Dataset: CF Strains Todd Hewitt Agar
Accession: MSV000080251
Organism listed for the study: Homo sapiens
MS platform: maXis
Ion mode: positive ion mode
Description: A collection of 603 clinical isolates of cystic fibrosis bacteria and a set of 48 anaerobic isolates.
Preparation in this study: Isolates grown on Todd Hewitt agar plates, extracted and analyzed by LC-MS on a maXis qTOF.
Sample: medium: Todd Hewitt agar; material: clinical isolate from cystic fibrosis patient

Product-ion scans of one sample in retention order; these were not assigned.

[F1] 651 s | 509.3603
99.0846 5
143.0810 8
144.0886 4
149.0244 5
175.0368 4
211.0686 5
212.0854 5
256.2625 7
257.2810 5
283.2574 8
285.1111 11
324.2005 7
356.1996 5
373.0763 5
397.2326 50
398.2365 18
398.3038 6
469.3286 6
470.3212 4
505.4690 5
507.1733 4
509.3597 100

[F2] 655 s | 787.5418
107.9662 15
117.0912 15
260.1623 73
305.1591 17
306.1913 15
313.1767 23
328.1236 15
446.0259 20
553.3862 30
554.3791 23
616.5082 15
617.5353 16
666.5219 15
705.6804 14
727.5180 18
728.5234 31
728.5783 14
728.6243 15
764.8607 15
785.5110 37
786.0157 23
787.5449 100

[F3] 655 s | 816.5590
117.0954 4
176.1403 4
270.9650 5
281.1018 6
283.1122 7
286.1772 10
288.1954 9
289.1973 4
292.1494 4
293.1756 10
320.1517 7
321.1460 4
360.1349 4
362.1557 5
366.1895 4
553.3900 5
589.4787 5
754.5223 5
756.5425 6
814.5352 33
815.0266 6
816.5600 100

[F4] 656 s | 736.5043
164.0104 17
195.1035 18
206.1490 10
207.1435 9
221.0749 15
239.0901 29
279.0838 11
297.0950 13
553.3930 11
597.4736 10
622.3876 9
623.3727 14
625.3843 11
673.4634 9
674.4596 22
675.4849 18
732.5342 14
733.4839 66
734.0112 14
734.5079 91
734.6426 12
736.5069 100

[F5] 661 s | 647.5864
188.1450 6
190.1652 9
193.0892 7
211.1042 14
229.1183 13
245.1711 7
286.2054 21
287.2192 7
304.2204 20
332.2217 6
360.2829 6
378.3128 13
381.3112 6
407.3365 7
434.3880 8
477.4155 6
490.4534 6
535.4365 27
536.4407 12
587.5497 9
645.6262 8
647.5870 100

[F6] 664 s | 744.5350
141.0968 11
145.8951 13
189.0557 11
193.0563 11
223.0975 21
229.1415 12
258.1667 12
274.1472 13
308.1465 21
321.2065 17
323.1508 12
450.3285 12
560.3846 12
603.5154 18
616.4926 13
617.5267 10
687.4774 13
688.5102 33
718.0714 13
742.5210 15
742.6578 10
744.5374 100

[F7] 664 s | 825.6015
217.9813 24
255.1190 33
268.1569 25
285.1200 34
288.1618 43
295.1273 25
334.1649 93
335.1625 27
350.1578 27
352.1717 49
353.1765 30
446.2784 32
477.3082 37
480.3511 26
486.3578 39
518.3067 26
581.3441 25
754.9672 27
821.5360 72
822.5292 86
823.5591 43
825.5956 100

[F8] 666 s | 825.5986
257.2956 19
283.1165 19
286.1785 29
306.1643 28
309.1431 22
332.1510 45
332.7363 20
334.1611 90
335.1626 32
350.1592 29
352.1725 45
352.2102 24
360.1827 19
477.3164 25
562.2829 22
716.4349 23
768.5430 27
770.5439 24
771.5797 21
822.5311 31
823.5792 22
825.5916 100

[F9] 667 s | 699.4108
104.9994 4
133.0885 5
140.0716 4
177.1198 5
184.0572 5
212.1017 5
226.9482 6
226.9768 4
284.8148 5
336.8101 4
341.1909 4
354.2315 5
464.4904 5
480.2992 5
480.3907 5
545.3576 4
583.4745 5
627.6210 6
661.0485 4
669.5344 6
675.4422 5
699.4107 100

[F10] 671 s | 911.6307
177.1179 12
247.1721 11
256.0959 11
286.1792 13
289.1974 12
336.7968 13
415.2243 29
416.2363 10
433.2277 14
437.8761 10
475.1219 11
550.3804 11
563.7097 11
572.3940 14
647.5203 11
790.8339 13
820.6152 11
829.0134 11
908.6039 11
909.5731 18
909.6215 17
911.6353 100

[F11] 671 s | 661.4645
195.1012 4
208.1341 5
213.0687 5
221.1341 5
231.1679 4
247.2020 4
295.1831 8
302.0207 5
331.2166 4
409.6841 5
437.2209 4
477.3192 9
478.3177 5
489.3123 10
494.3438 4
549.3439 12
550.3792 7
601.4526 5
602.4389 4
658.4999 11
659.4971 8
661.4651 100

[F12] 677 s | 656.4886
153.0585 17
157.0886 17
162.1391 17
190.1236 17
195.0826 17
216.9221 24
223.0756 21
271.2445 17
288.1990 16
297.2131 23
309.2052 19
323.1563 17
385.2517 26
432.2411 42
477.3193 73
478.3216 22
544.3578 79
545.3801 30
589.4863 47
589.5264 17
590.4824 26
656.4866 100

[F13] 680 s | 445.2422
176.0613 12
176.0824 15
227.1280 8
231.1331 14
242.8435 16
244.9582 11
285.0980 14
291.0599 11
311.3014 13
341.1918 19
353.2386 8
354.2032 7
362.2473 8
375.0023 17
379.0282 8
399.2306 10
399.2557 21
402.9124 11
429.0114 10
443.2904 7
443.3345 34
445.2421 100

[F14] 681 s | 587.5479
114.0926 9
128.9570 9
132.9892 11
158.9582 9
199.1427 9
200.0723 9
201.8703 10
204.8924 14
224.0973 10
279.0085 8
306.8943 10
337.9729 9
354.8920 8
367.7505 11
387.2697 9
459.3485 8
507.5001 9
543.3612 8
546.0986 8
566.9716 8
585.2121 12
587.5472 100

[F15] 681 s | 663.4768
197.0818 8
225.0769 15
262.1814 8
297.2087 14
308.1490 7
317.1829 8
332.8828 7
377.1951 16
391.2090 8
437.2166 8
488.7159 10
548.8196 8
549.3332 24
550.3414 9
551.3355 16
601.4370 17
603.4434 17
631.2698 7
659.5063 16
660.5029 30
661.4656 100
663.4787 35

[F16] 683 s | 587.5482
90.9753 13
97.1136 11
117.0180 15
132.9905 12
158.9622 14
167.1224 13
194.0254 11
210.0550 14
216.9232 37
228.8690 12
231.0455 11
234.1379 12
265.1847 14
346.2864 13
357.3228 13
456.0312 12
474.3556 11
476.2582 12
530.4225 11
531.4761 13
539.8543 12
587.5530 100

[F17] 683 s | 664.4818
135.0016 5
158.9637 6
179.0696 6
207.0621 12
225.0766 25
226.0788 9
233.1169 5
279.1938 6
288.9441 6
297.2055 12
333.9429 5
379.2063 5
437.2123 7
488.3273 6
489.3223 7
549.3414 17
550.3466 6
601.4409 12
603.4604 11
661.4643 100
662.4671 71
664.4825 15

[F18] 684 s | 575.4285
75.0777 27
111.0822 31
141.0917 29
187.1444 49
203.1377 28
205.1686 26
233.1527 48
251.1669 51
253.1803 40
268.8232 28
305.1660 29
406.2919 25
465.3244 36
515.3969 34
517.4088 29
527.3644 36
528.3920 25
540.3444 25
572.6140 29
573.3622 54
573.4649 35
575.4225 100

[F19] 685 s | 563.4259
162.0418 7
184.8918 7
219.9202 6
235.7734 7
243.9411 6
244.9419 6
270.2384 6
282.2753 11
299.3108 6
310.3090 11
445.2059 6
451.3015 11
452.3027 8
452.3820 6
493.3855 8
515.3139 8
516.3200 6
560.3787 6
560.5178 19
561.3220 39
561.3994 19
563.4264 100

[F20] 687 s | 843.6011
87.0471 7
206.1415 7
229.1468 11
247.2597 7
264.1885 8
290.1720 7
316.2064 8
342.1886 7
346.1636 10
419.9069 7
564.3190 7
656.4696 8
659.5013 12
670.4173 8
671.4523 13
761.5974 11
764.5028 7
783.5901 28
784.5922 13
785.5602 8
841.5815 8
843.6024 100

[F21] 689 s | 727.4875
115.1143 18
177.1120 22
185.1362 23
197.0781 18
215.1686 18
229.1342 20
267.1800 18
425.2654 17
512.3533 27
527.8721 20
561.3963 19
658.5033 100
661.5076 23
662.5002 25
663.4815 18
663.5394 19
664.4833 24
666.5305 24
667.5317 22
686.4431 29
724.5338 23
727.4846 25

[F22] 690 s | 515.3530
95.0808 12
158.0181 15
158.9583 14
162.0442 15
167.0858 16
177.0697 18
202.1182 12
210.0571 14
220.0557 13
221.0270 12
256.2689 21
278.1084 15
283.2602 19
284.2665 20
346.2075 14
357.1337 13
393.7185 12
394.7368 14
444.8062 12
445.2602 12
512.5103 25
515.3489 100

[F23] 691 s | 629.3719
90.9751 6
101.0711 6
135.0064 6
158.9669 10
176.0693 7
226.9449 12
228.0153 8
232.9769 6
245.0885 7
259.0084 6
284.9700 6
298.8571 7
300.0336 8
324.8685 7
325.9263 6
432.9353 7
441.2285 7
496.2650 7
498.2624 6
516.3463 6
561.4297 6
629.3723 100

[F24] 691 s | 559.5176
84.8886 13
134.9992 9
169.1921 9
175.0285 10
208.8951 9
216.9202 14
218.9168 10
226.9526 13
251.0593 11
255.0596 9
281.1872 12
297.1687 9
323.0151 10
337.1563 9
343.9850 11
361.0634 11
449.2858 14
450.2958 9
483.2939 9
516.3146 9
538.0074 10
559.5170 100

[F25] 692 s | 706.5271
175.0400 10
175.1397 10
189.1310 12
200.1234 12
244.9837 12
260.1623 20
306.1427 10
322.9807 14
336.2108 10
386.6684 11
436.2688 20
438.3892 13
444.6884 10
445.2797 10
548.3980 12
551.4259 16
563.5046 11
594.4005 17
607.3774 15
703.5651 15
704.5006 15
706.5219 100

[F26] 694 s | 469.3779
82.9439 21
104.9745 28
109.1031 28
135.0086 28
154.9748 22
155.8943 29
162.0473 25
184.8897 28
191.1013 26
221.1963 24
240.2271 25
249.1231 34
251.8257 21
268.8456 25
287.1705 28
355.0754 25
399.2139 21
413.2569 23
425.2234 22
425.3177 21
467.3374 27
469.3756 100

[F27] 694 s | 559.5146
87.0416 12
162.0468 14
162.0701 12
168.0746 14
176.0654 24
210.0521 12
216.9248 23
225.0356 13
242.2836 13
254.0071 12
270.2425 18
330.9815 12
337.1573 20
338.1702 16
345.2403 13
449.2831 34
450.2838 14
451.2763 11
499.4132 13
503.3214 12
515.3240 16
559.5204 100

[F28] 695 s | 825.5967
90.9950 12
204.9917 12
216.9229 20
240.9915 14
299.2044 11
317.2198 12
320.8537 13
345.2169 61
346.2237 19
388.2477 38
389.2091 25
389.2588 13
407.2232 12
425.0998 16
462.3137 11
477.3124 16
519.3320 12
523.4764 15
532.0438 12
658.5587 13
823.5331 14
825.5950 100

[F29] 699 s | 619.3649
149.0557 11
163.1092 11
167.0964 13
313.7082 11
338.3343 7
449.3816 7
508.3774 9
515.3170 6
527.3496 12
559.3331 8
573.3602 22
574.3694 7
576.6299 10
616.3984 6
616.4725 6
616.5840 9
617.4070 10
617.4681 8
617.5884 6
619.3689 100

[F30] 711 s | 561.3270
120.0808 10
184.0691 10
256.2682 10
267.2707 8
269.2470 8
282.2767 9
301.2167 13
401.3263 9
443.9378 14
457.2892 10
458.2867 9
466.0754 11
481.8891 12
495.7334 11
500.3828 8
515.3140 16
516.3245 18
559.0244 11
559.3791 100
559.4604 11
559.5132 27
561.3226 68

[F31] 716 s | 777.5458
124.1310 12
183.2172 11
216.9221 11
222.0867 12
265.0697 16
267.0813 11
283.0819 15
302.0996 11
352.9390 12
391.2574 16
510.1221 12
519.3362 12
521.3938 38
581.5616 12
605.3334 11
619.5212 12
647.4558 14
663.4008 15
735.6019 13
775.5312 56
775.6226 15
777.5483 100

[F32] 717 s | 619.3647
117.0911 18
158.0184 19
176.0741 18
181.9466 19
194.0277 20
206.9573 22
219.1811 27
227.1844 24
236.1676 17
310.9641 17
339.3733 19
418.4612 18
458.9769 19
468.3125 25
478.4158 22
508.8658 20
567.0082 19
591.2568 20
616.5832 27
617.3904 20
617.5173 18
619.3652 100

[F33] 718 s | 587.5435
103.0387 15
115.1048 18
117.0926 14
123.0785 13
130.1553 13
137.0690 14
139.0745 13
141.0707 16
256.9106 15
277.1040 13
336.9628 17
392.2160 13
399.2869 14
418.2491 19
422.9855 13
474.3127 17
496.3982 13
530.3755 20
560.2051 15
585.5248 24
585.8336 13
587.5441 100

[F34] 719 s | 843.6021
87.0467 8
258.1637 9
260.1651 8
283.1130 8
291.2248 7
295.8465 9
300.8907 7
311.0124 7
312.0369 7
324.1692 7
381.0610 8
561.9813 8
565.2661 8
601.3522 7
640.9885 7
647.3811 8
704.4730 7
763.5878 12
777.5294 9
783.5875 12
797.7161 9
843.6045 100

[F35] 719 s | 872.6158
133.0243 9
192.0386 11
200.1219 16
226.9562 13
276.9311 10
286.1852 11
288.1956 10
289.1944 11
294.9513 9
298.9799 10
362.9388 10
392.2875 11
473.2413 9
533.3129 10
643.3158 12
659.3424 12
708.4570 12
804.9191 12
814.6320 10
853.2705 10
870.6055 38
872.6161 100

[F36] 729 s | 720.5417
87.0452 6
203.1253 10
278.1428 10
306.1264 5
324.1510 9
365.7401 6
371.2274 5
385.7335 5
436.2697 10
437.2792 5
452.3007 6
496.2916 24
497.2966 8
548.3968 7
577.5075 5
578.5461 5
608.4158 39
609.4197 23
609.4987 6
610.4130 10
660.5106 5
720.5401 100

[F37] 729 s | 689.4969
87.0397 12
147.0481 12
207.1120 12
209.1195 11
218.9148 12
226.9507 13
236.9262 12
239.0207 11
301.2058 11
335.2299 13
420.9420 14
465.2454 12
484.9652 11
487.3321 12
521.4411 12
577.3728 28
578.3744 21
591.5186 11
641.5397 11
684.9580 14
686.4363 23
689.4984 100

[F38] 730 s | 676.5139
176.0715 23
181.0845 27
206.8918 19
268.9646 21
282.3287 23
347.0301 20
412.0451 21
449.3566 20
512.1003 22
517.9064 20
524.5842 29
543.9493 23
564.4131 20
587.4595 24
594.1178 20
594.5078 20
613.4669 19
614.5248 24
631.2543 20
673.9474 19
674.5746 22
676.5102 100

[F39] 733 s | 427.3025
90.9774 17
135.0041 12
158.0163 10
158.9628 25
165.9347 9
176.0638 19
177.1155 11
184.8938 11
189.0159 11
190.9723 10
196.1023 10
226.9533 20
267.1276 10
270.0695 9
289.8101 10
311.2946 10
327.0047 11
358.9333 12
368.3419 10
422.2529 10
425.3542 12
427.3014 100

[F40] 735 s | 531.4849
90.9752 6
125.1300 7
158.9630 11
175.0394 7
179.1078 7
189.1552 8
190.0092 7
191.0381 7
200.9550 6
226.9492 12
246.7693 8
256.9081 7
258.0916 6
312.7623 6
329.2310 8
352.8017 7
417.0036 6
446.1223 7
451.8848 6
486.3238 6
509.3065 9
531.4861 100

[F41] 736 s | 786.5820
134.1227 7
157.1248 6
175.0967 6
177.1201 7
194.9997 9
203.1331 9
221.0448 6
229.1209 8
259.1616 6
310.8797 6
311.0176 7
312.0490 6
321.9509 6
568.4049 7
599.5053 6
669.7515 6
672.4479 8
674.4612 10
675.4589 8
784.5661 27
784.6783 10
786.5843 100

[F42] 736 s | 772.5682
132.0381 15
133.0818 17
134.9990 26
166.0964 18
176.0792 15
207.1356 28
226.9491 28
231.1626 16
265.0686 17
267.0876 20
283.0834 19
311.0059 15
341.1624 17
342.1766 16
349.1470 15
350.2511 16
391.2791 52
447.0366 17
519.3554 24
531.4973 18
686.5291 17
772.5630 100

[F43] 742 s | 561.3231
125.0184 15
132.9820 12
134.9990 14
154.9867 11
158.0257 14
162.0444 14
175.0309 27
176.0687 11
210.1235 17
218.9191 12
230.0819 14
264.9736 12
265.1840 15
282.1444 13
350.9957 13
358.9771 14
458.2698 14
478.4154 12
521.0225 13
559.3755 67
559.5157 100
561.3222 96

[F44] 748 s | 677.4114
90.9820 20
107.9643 16
132.9862 16
135.0020 16
148.0337 17
164.0835 17
204.9867 17
216.9261 15
256.9084 15
263.2271 14
311.3020 14
314.0649 14
323.2557 19
336.9874 14
414.8636 17
450.8718 15
458.9787 14
471.3435 14
485.0803 21
551.3244 20
675.4706 17
677.4105 100

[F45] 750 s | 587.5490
48.0527 12
90.9779 12
120.0020 12
133.0865 14
148.0307 13
148.9367 14
151.1428 10
158.9641 12
176.0682 12
216.9236 16
218.9163 12
226.9560 29
231.0601 10
244.9795 13
281.8208 12
285.1509 14
301.1916 13
314.3282 14
360.0177 13
412.2423 13
585.5245 18
587.5484 100

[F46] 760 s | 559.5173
87.0453 12
115.0779 10
122.1042 11
158.9622 19
162.0492 19
176.0656 11
216.9235 17
226.9532 18
243.2283 10
255.1586 11
258.1075 10
282.2822 11
379.2025 11
392.1832 10
418.9666 11
499.5733 10
504.7452 16
515.3115 16
516.3970 11
521.0468 11
522.4090 12
559.5160 100

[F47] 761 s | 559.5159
135.0040 10
158.9596 10
166.0908 14
171.8218 10
174.9551 10
176.0269 11
176.0850 12
177.0729 10
200.9589 10
209.1138 11
216.9223 20
217.0822 10
226.9502 19
256.2615 10
262.0763 10
268.9922 10
315.8635 12
324.0346 11
340.0224 12
532.3516 11
557.4978 14
559.5160 100

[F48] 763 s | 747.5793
131.0540 14
184.8904 14
184.9769 13
191.0250 13
226.9533 33
268.8205 13
373.2388 16
387.2515 14
414.0347 13
420.9234 14
519.0810 13
538.3958 14
619.4010 13
633.4291 25
635.4578 27
642.4391 14
676.4453 14
704.5475 13
709.3922 20
745.5555 32
745.7253 13
747.5743 100

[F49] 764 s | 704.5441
122.1041 39
217.1211 32
226.9516 54
245.1121 40
276.1615 49
279.1975 38
286.1462 63
286.1863 33
322.1634 100
323.1674 47
333.1548 32
350.1576 73
350.9144 37
434.2876 94
462.2797 37
463.2938 81
481.3135 37
546.4150 39
591.3821 49
592.4142 71
645.5143 33
702.3983 38

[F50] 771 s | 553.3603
85.0974 10
87.0561 14
148.9340 14
283.3307 10
285.8156 12
298.3583 10
313.1805 24
314.8915 12
347.1401 12
351.9941 10
356.0712 11
357.9266 10
465.2365 10
491.3542 10
510.3367 10
531.3640 12
539.5704 10
549.4556 10
549.5068 10
550.6309 100
551.3558 11
551.6293 57

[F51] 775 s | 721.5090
149.1290 12
156.1429 11
176.0735 21
177.0946 12
203.1267 11
226.9528 17
241.0727 14
283.1351 11
310.1317 11
341.2340 13
394.2416 11
538.4246 12
551.3186 11
591.5112 12
648.4280 12
685.4358 100
685.5250 12
685.6277 14
686.8609 11
703.4638 18
718.5659 31
719.4211 12

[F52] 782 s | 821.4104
82.9458 5
103.0314 5
156.1394 5
158.0923 9
162.0780 5
162.1048 5
186.1273 5
200.9480 5
242.2840 5
382.9828 5
482.6533 5
524.7978 5
568.3602 6
573.3521 5
627.3610 5
685.4342 100
685.5322 6
686.4379 29
687.4370 15
688.4852 5
703.4701 5
818.6771 5

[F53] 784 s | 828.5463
125.0922 13
165.1123 59
166.0972 100
166.1382 16
167.1030 15
167.1242 15
167.1430 15
168.1107 17
175.0368 13
197.0833 13
328.9739 12
374.9373 16
430.9077 13
436.7915 12
446.9709 16
481.0294 17
591.0456 14
608.3907 16
663.5330 15
686.4359 28
752.9713 15
794.0580 15

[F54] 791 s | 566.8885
90.9773 30
120.0848 10
140.0673 14
140.9604 12
158.9633 47
196.1602 13
202.9531 8
223.9838 12
226.9506 100
227.0497 11
281.2572 13
284.2925 21
287.1184 11
299.3006 10
321.1278 9
323.2688 11
327.3275 12
327.3814 16
334.3420 10
346.7838 9
362.9398 10
450.2499 9

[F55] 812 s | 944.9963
233.1256 40
260.9584 37
278.9316 35
281.2139 33
283.9675 41
288.9233 51
307.0156 51
524.0768 42
601.4271 46
612.9138 49
631.1138 35
730.0615 41
732.0717 33
745.4933 50
750.1141 39
759.4805 34
776.8135 43
780.5302 44
825.2164 36
830.0547 40
909.0365 35
944.9928 100
